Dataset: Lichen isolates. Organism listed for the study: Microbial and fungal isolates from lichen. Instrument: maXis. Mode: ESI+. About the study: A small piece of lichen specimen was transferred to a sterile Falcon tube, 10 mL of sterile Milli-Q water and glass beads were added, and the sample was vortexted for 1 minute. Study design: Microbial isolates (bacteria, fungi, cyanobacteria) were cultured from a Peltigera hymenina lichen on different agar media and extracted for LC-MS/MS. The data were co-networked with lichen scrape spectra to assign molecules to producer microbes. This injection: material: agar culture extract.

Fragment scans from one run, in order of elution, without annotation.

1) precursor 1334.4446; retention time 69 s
127.0387	11
145.0494	24
163.0613	28
325.1154	100
343.1204	16
487.1676	21
527.1854	11
649.2089	11
667.2337	13
668.2325	17
829.2787	17
991.3282	13
1153.3759	12
1171.4128	13

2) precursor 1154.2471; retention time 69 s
145.0486	33
163.0610	65
289.0969	22
325.1117	100
326.1209	28
327.1194	23
487.1694	32
488.1712	19
649.2161	44
650.2230	14
667.2344	26
811.2713	25
830.2935	15
973.3280	14

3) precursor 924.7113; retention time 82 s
145.0571	5
421.8812	5
425.1158	7
439.0525	5
487.1652	4
529.8632	4
657.9413	4
677.9610	10
685.5483	7
791.0156	6
853.2889	4
921.9041	6
922.0116	100
923.0095	42

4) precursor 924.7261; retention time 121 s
362.9323	7
433.9449	6
646.4082	11
677.9774	8
765.1877	7
784.9949	7
790.0033	9
921.6854	5
921.8935	7
922.0113	100
923.0201	28

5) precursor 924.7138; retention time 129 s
789.9836	7
847.5108	7
885.0210	7
920.9266	6
921.8265	6
922.0137	100
922.1346	14
922.3763	7
923.0063	26

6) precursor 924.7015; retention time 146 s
205.0082	6
270.9837	6
464.1814	6
529.6889	7
677.9844	12
679.6799	6
790.0452	6
790.9874	8
838.8511	6
922.0131	100
922.6387	8
923.0201	38

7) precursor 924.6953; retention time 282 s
259.9489	6
275.9213	6
342.9164	6
545.9673	6
677.9728	6
788.5748	5
789.9847	6
793.4542	7
867.8777	6
920.7063	6
922.0074	100
922.1981	7
923.0196	20

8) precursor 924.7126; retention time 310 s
524.2080	7
566.9776	10
579.0123	8
677.9679	6
718.8175	8
752.8976	9
789.9899	5
843.3730	11
922.0114	100
922.1447	9
922.2474	7
923.0166	37

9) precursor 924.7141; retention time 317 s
299.9290	7
453.9582	6
662.4795	8
678.0004	5
678.9885	7
790.0081	6
921.6132	8
922.0131	100
923.0258	27

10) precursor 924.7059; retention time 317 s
247.9905	5
446.0999	6
484.3798	7
530.0411	5
625.2122	8
635.6628	6
713.1962	6
789.9929	11
859.9859	5
917.8376	6
921.8806	7
922.0163	100
922.6962	7
923.0220	31

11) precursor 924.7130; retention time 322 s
247.9320	7
253.1439	5
326.7224	12
412.1958	6
565.9507	7
582.7214	6
670.8259	6
812.8907	8
823.9613	6
830.8518	7
913.3984	6
921.8844	7
922.0162	100
923.0154	29

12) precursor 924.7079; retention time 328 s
259.0687	6
444.0233	7
678.0032	7
684.2427	7
707.3123	8
750.8325	7
789.9796	7
839.6708	7
920.5240	6
922.0110	100
922.1545	9
922.4445	8
922.5594	7
923.0104	36

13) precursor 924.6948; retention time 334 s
261.9668	6
351.0020	6
454.9314	7
515.9813	6
565.9607	6
617.4657	7
642.6041	8
686.0328	6
789.9849	11
811.0173	8
921.4677	8
921.7670	6
922.0112	100
923.0179	16

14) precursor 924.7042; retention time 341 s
227.9263	6
347.0900	6
566.9714	6
575.6979	6
681.4121	7
789.9888	10
843.5306	5
920.3175	6
920.5107	6
922.0110	100
923.0167	29

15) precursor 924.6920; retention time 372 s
248.9223	6
462.9982	6
643.0501	5
651.5999	5
765.4120	5
769.9709	6
789.9896	13
818.8822	6
819.8447	6
845.8486	6
921.5973	6
922.0108	100
922.1212	10
923.0161	38

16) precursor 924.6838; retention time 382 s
114.9050	9
130.0376	7
369.8203	7
545.0828	6
662.5736	6
678.0630	7
790.0082	9
801.7874	6
820.4751	8
820.7658	7
848.9277	7
922.0090	100
922.6825	7
923.0165	32

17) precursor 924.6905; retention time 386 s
178.0614	6
205.0073	9
468.7515	7
537.1363	7
566.9677	7
611.9953	8
619.4451	10
622.1220	6
705.5035	6
793.9924	7
815.0466	6
922.0152	100
922.1121	6
923.0184	39

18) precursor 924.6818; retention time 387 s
315.3539	9
434.4470	6
446.2371	5
545.9612	5
608.0643	7
737.6868	6
741.2144	5
779.0500	5
789.9897	4
922.0119	100
923.0146	22
923.1180	6

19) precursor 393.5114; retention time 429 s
141.0984	66
208.1217	100
219.1097	78
234.2771	61
265.1033	78
295.8872	68
299.8670	63
327.8283	83
355.8826	78
372.1702	63
375.7483	68
377.8183	59
390.1886	83

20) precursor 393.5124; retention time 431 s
144.0680	100
144.0871	74
172.9256	74
197.1146	74
220.9778	72
221.0873	87
270.2921	67
273.9219	71
287.0089	72
334.1591	92
336.1988	67
363.8347	74
373.8224	74
388.0418	74

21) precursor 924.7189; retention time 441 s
148.9610	7
440.2620	7
517.0897	6
545.8035	8
553.4952	6
677.9795	7
701.9169	8
769.9810	8
770.0252	7
789.9969	21
834.7439	6
922.0107	100
922.8857	9
923.0178	32

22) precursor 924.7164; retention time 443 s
296.1642	5
420.7709	4
423.9192	6
565.9600	4
728.7679	5
789.9993	8
824.2875	4
856.6673	4
870.6355	4
889.0359	6
921.2861	4
921.8659	4
922.0093	100
923.0198	19

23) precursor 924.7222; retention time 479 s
166.0288	7
275.0959	7
439.8465	7
453.9528	6
494.1519	8
654.9554	6
657.8303	8
678.9600	6
789.2884	10
789.9966	13
790.6473	7
822.8452	6
922.0060	100
923.0152	36

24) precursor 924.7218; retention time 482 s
116.0717	5
648.7700	5
677.9847	5
686.3275	7
739.2283	6
739.4501	5
789.9886	8
790.0109	11
827.3557	6
851.9141	5
861.7096	5
921.4227	6
922.0115	100
923.0147	23

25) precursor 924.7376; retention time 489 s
132.9852	6
158.1192	9
162.0688	7
197.1202	8
401.8864	6
454.9718	7
677.9843	6
745.1824	7
779.7244	6
789.9848	6
800.8038	7
921.2556	7
922.0112	100
923.0264	29

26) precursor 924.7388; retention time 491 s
115.0368	6
156.9546	6
185.0661	7
213.0748	6
249.9218	5
300.1297	5
677.9644	6
697.9987	5
789.9888	8
860.6092	6
922.0161	100
922.1273	14
923.0193	24
923.1154	6

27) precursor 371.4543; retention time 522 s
87.0199	12
100.1237	16
214.1033	13
235.0120	11
240.1577	11
245.7520	12
266.0826	13
300.9322	12
311.0278	11
321.3506	12
322.8324	13
347.1309	12
369.1472	100
369.3073	12

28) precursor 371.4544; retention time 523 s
132.1000	11
160.1055	15
163.0111	16
191.0488	11
228.1730	13
241.0994	12
244.1364	13
268.1284	11
309.2170	12
348.0328	15
349.9023	12
364.2859	14
368.8760	16
369.1466	100

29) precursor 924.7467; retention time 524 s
66.9545	6
146.9953	5
339.1746	5
371.1608	4
731.2142	5
789.0850	6
790.0036	15
790.9946	9
807.2852	6
912.7113	5
916.9899	5
921.6227	4
922.0089	100
923.0111	27

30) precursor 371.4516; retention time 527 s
144.0780	54
173.0410	54
185.0240	60
234.0149	72
241.1047	100
288.9904	70
291.1454	67
326.0360	61
329.0606	67
334.1255	53
336.9937	80
344.3859	63
351.3024	68
369.1473	76

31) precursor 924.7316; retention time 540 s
181.0168	5
389.8354	6
468.9314	5
624.0139	5
708.0242	5
768.8116	6
783.7895	5
789.9962	6
790.9833	5
836.3890	5
911.9904	6
922.0101	100
922.1968	9
923.0159	21

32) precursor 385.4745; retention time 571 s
159.0571	24
191.1036	20
198.1506	19
226.1998	26
253.1242	23
257.0995	20
261.1316	24
267.1490	18
273.2120	18
321.0596	22
342.3598	23
345.0007	19
383.1160	19
383.1614	100

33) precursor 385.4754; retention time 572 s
117.0142	46
211.1390	39
242.1297	48
255.1162	41
268.1649	42
283.1135	40
305.7920	41
311.1102	39
313.3249	42
337.1491	39
350.2350	39
363.2364	38
382.1280	46
383.1646	100

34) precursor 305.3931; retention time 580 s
71.0420	51
129.1277	53
139.0815	57
177.8778	70
178.0131	50
205.8959	49
206.0500	63
209.1258	60
210.0648	52
239.1205	66
263.9109	100
279.9254	51
281.9149	79
303.1170	74

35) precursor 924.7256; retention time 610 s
404.9720	4
467.7067	5
514.7432	5
613.5737	5
659.7559	6
790.0762	5
790.9991	6
810.1725	5
824.8306	5
872.3458	4
920.4417	5
922.0096	100
922.1336	5
923.0114	23

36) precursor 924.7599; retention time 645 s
162.8566	8
182.1249	6
297.8341	6
677.9741	5
784.4205	6
790.1313	6
792.0002	7
842.7772	6
881.8834	5
883.2310	7
902.7372	5
922.0165	100
922.1774	6
923.0092	49

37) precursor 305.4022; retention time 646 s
98.9712	87
99.0821	100
145.8667	63
151.9676	63
161.9768	87
195.1212	63
239.1694	63
245.8896	66
249.1763	66
252.2288	73
263.8936	68
267.9197	61
288.1121	68
294.1068	73

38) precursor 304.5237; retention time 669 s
102.1044	100
125.9891	79
147.1400	85
190.0793	81
219.9390	83
226.8885	85
238.8342	90
263.1413	67
263.1864	96
268.9010	73
286.9250	83
302.2648	67

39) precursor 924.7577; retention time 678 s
159.9654	4
288.2884	5
473.9483	4
621.7695	4
651.7036	4
675.9899	6
677.9780	12
678.9779	6
711.1128	4
785.1304	5
864.4313	5
910.3170	6
922.0144	100
923.0179	34

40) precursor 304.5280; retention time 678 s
102.0509	49
122.0088	44
122.0843	100
189.1892	48
201.9498	38
212.9236	43
263.9013	58
302.2773	82

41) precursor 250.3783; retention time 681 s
135.0783	89
145.1010	67
167.9146	91
180.1140	69
190.0437	85
204.1410	96
208.9388	84
211.9316	71
216.8781	89
217.1243	76
232.1600	73
234.1194	89
244.1983	91
248.1408	100

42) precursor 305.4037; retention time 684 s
109.9220	19
134.0066	14
162.1630	15
164.1859	16
256.1983	19
256.2631	100
257.2681	34
260.1366	19
263.8998	13
268.9183	13
285.2769	14
289.2322	14
301.7312	16
303.8569	14

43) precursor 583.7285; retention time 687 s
178.9181	10
192.0990	12
215.0575	12
237.1108	20
252.2514	10
265.0751	13
271.1014	11
297.1230	100
298.1253	26
299.1327	30
355.1236	12
450.2051	11
451.2186	10
507.2341	15

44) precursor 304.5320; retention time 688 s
122.0932	16
164.8516	10
198.2302	13
203.1058	11
227.8794	10
228.0025	9
239.8630	9
241.2145	11
249.0797	9
256.2636	100
257.2650	36
258.2619	9
272.7616	10
286.2742	15

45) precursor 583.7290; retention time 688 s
253.1055	15
280.1182	15
297.0489	15
297.1225	100
298.1235	21
299.1400	19
379.1675	14
447.1790	14
452.1991	15
468.8886	16
477.1792	15
478.1793	15
495.2002	14
519.8082	17

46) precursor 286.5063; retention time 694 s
92.0535	3
100.0761	4
156.0872	3
164.9668	3
202.8878	3
204.8935	4
213.0669	3
226.2608	3
247.0151	3
250.1802	3
253.7678	3
268.2644	100
269.2695	28
270.2106	3

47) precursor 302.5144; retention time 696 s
68.9192	38
98.0207	43
116.0704	100
126.1272	30
163.0686	34
176.9942	40
180.9760	34
196.8184	34
224.2422	32
228.0388	40
259.0529	46
262.8529	46
269.2248	31
281.8736	32

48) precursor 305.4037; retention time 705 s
168.0221	71
189.8809	88
194.0072	88
196.8049	79
196.8329	83
204.9480	71
222.8625	85
243.1566	79
258.9703	96
262.9200	98
266.9387	71
280.8656	79
285.2034	90
288.7490	100

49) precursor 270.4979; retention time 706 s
121.0978	72
158.9617	71
218.1035	95
220.0294	100
233.1877	78
236.9365	71
239.2358	72
242.1527	71
252.1579	91

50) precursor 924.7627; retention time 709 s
453.9635	6
651.5008	7
669.6427	6
677.9852	9
684.5314	8
779.8932	6
789.9910	12
790.9890	6
794.2994	6
828.7567	7
880.6567	6
921.5822	7
922.0146	100
923.0132	30

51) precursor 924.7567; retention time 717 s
298.0246	8
453.9331	8
474.9540	8
541.1765	5
572.9111	6
743.8431	6
789.9933	11
826.7921	5
836.4653	6
921.3574	5
921.8527	5
922.0127	100
923.0146	35
923.1974	7

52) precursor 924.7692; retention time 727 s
279.1243	6
378.8162	8
433.9223	7
472.1310	7
677.9734	16
767.6832	6
773.7976	6
776.5506	6
789.9890	11
848.1284	7
892.6691	7
921.7374	6
922.0143	100
923.0089	30

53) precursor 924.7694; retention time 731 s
452.7966	6
485.1834	8
486.0822	6
488.9727	6
603.4937	6
678.0167	6
678.9753	6
789.9824	13
828.1978	6
851.6414	8
918.5007	6
922.0137	100
922.2230	6
923.0237	31

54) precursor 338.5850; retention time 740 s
91.1012	66
144.9909	73
173.0785	78
217.9976	71
229.1100	78
239.1635	64
245.0492	66
267.1623	90
269.0615	75
275.7666	66
281.2114	68
283.9840	100
298.9651	71
326.7764	93

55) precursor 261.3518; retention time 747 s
144.1351	49
149.1387	61
164.9401	42
190.0680	45
204.9740	41
206.0793	100
207.7978	45
207.9527	42
218.2534	50
219.0858	42
220.0942	60
230.1079	40
232.7501	45
233.0764	40

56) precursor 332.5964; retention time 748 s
101.0617	21
118.0908	26
122.0778	22
149.9830	24
204.8885	25
209.0328	18
223.2607	27
228.0904	18
264.9393	18
271.0131	17
284.2910	100
285.2934	37
287.2687	22
323.0427	18

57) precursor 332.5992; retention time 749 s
64.9854	26
71.9228	26
97.0635	25
107.1297	23
118.0845	23
177.8241	25
250.8654	28
263.0728	25
264.8149	27
267.2877	23
284.2339	23
284.2948	100
285.2937	65
313.3495	25

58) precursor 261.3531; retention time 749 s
180.9465	80
205.0812	92
217.0724	78
223.9111	71
234.0803	74
235.0889	86
245.0760	100

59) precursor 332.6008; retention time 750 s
122.0835	25
254.2794	22
262.1403	22
269.2452	23
275.9327	29
279.0945	22
279.8728	29
284.2949	100
285.2972	39
286.3096	24
314.3073	27

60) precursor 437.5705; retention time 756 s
205.1086	55
221.1468	66
342.1877	78
354.0058	60
358.1165	58
383.3188	62
384.3195	62
387.7005	57
392.1909	63
405.2724	77
421.1611	66
421.3629	100
423.7536	65
435.3647	62
